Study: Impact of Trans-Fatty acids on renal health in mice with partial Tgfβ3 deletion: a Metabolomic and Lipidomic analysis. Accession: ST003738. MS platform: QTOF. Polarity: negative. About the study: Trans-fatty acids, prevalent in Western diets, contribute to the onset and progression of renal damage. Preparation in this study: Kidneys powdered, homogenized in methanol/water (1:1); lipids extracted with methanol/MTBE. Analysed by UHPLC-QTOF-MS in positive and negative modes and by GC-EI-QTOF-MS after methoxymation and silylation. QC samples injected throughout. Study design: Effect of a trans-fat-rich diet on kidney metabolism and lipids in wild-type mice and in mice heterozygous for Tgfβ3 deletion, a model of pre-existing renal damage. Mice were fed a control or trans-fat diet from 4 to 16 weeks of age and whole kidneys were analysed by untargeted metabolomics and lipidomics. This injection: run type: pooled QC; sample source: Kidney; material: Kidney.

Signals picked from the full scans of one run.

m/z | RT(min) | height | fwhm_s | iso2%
679.432 | 13.45 | 1.4e3 | 14 | -
626.475 | 13.45 | 1.0e3 | 11 | -
896.081 | 13.45 | 8.9e2 | 106 | -
681.059 | 13.46 | 1.7e3 | 253 | -
749.414 | 13.46 | 1.4e3 | 14 | -
820.543 | 13.46 | 1.1e3 | 14 | -
902.520 | 13.46 | 1.0e3 | 18 | -
667.449 | 13.48 | 1.4e3 | 12 | -
1011.536 | 13.48 | 1.1e3 | 17 | -
1112.730 | 13.53 | 1.3e3 | 10 | -
912.518 | 13.55 | 2.3e3 | 19 | -
869.535 | 13.55 | 1.8e3 | 30 | -
906.110 | 13.55 | 9.9e2 | 128 | -
784.548 | 13.56 | 1.7e3 | 24 | -
243.889 | 13.56 | 1.1e3 | 38 | -
196.970 | 13.56 | 9.1e2 | 16 | -
952.104 | 13.56 | 8.9e2 | 64 | -
797.535 | 13.58 | 1.3e3 | 22 | -
877.513 | 13.58 | 1.2e3 | 11 | -
953.502 | 13.58 | 1.0e3 | 45 | -
682.057 | 13.60 | 1.2e3 | 196 | -
798.551 | 13.60 | 1.1e3 | 15 | -
61.989 | 13.60 | 9.9e2 | 65 | -
906.502 | 13.61 | 8.9e2 | 13 | -
779.555 | 13.63 | 2.5e3 | 20 | -
793.509 | 13.63 | 1.9e3 | 14 | -
791.588 | 13.63 | 1.6e3 | 10 | -
1013.033 | 13.63 | 1.1e3 | 13 | -
877.568 | 13.63 | 9.7e2 | 14 | -
838.561 | 13.65 | 1.1e3 | 22 | -
311.963 | 13.65 | 9.9e2 | 60 | -
948.152 | 13.65 | 9.3e2 | 22 | -
908.435 | 13.68 | 2.8e3 | 12 | -
990.029 | 13.68 | 2.4e3 | 15 | -
760.549 | 13.68 | 2.3e3 | 18 | -
907.532 | 13.68 | 2.2e3 | 28 | -
922.489 | 13.68 | 1.8e3 | 32 | -
907.430 | 13.70 | 2.6e3 | 13 | -
1013.525 | 13.70 | 2.0e3 | 17 | -
966.470 | 13.70 | 1.7e3 | 11 | -
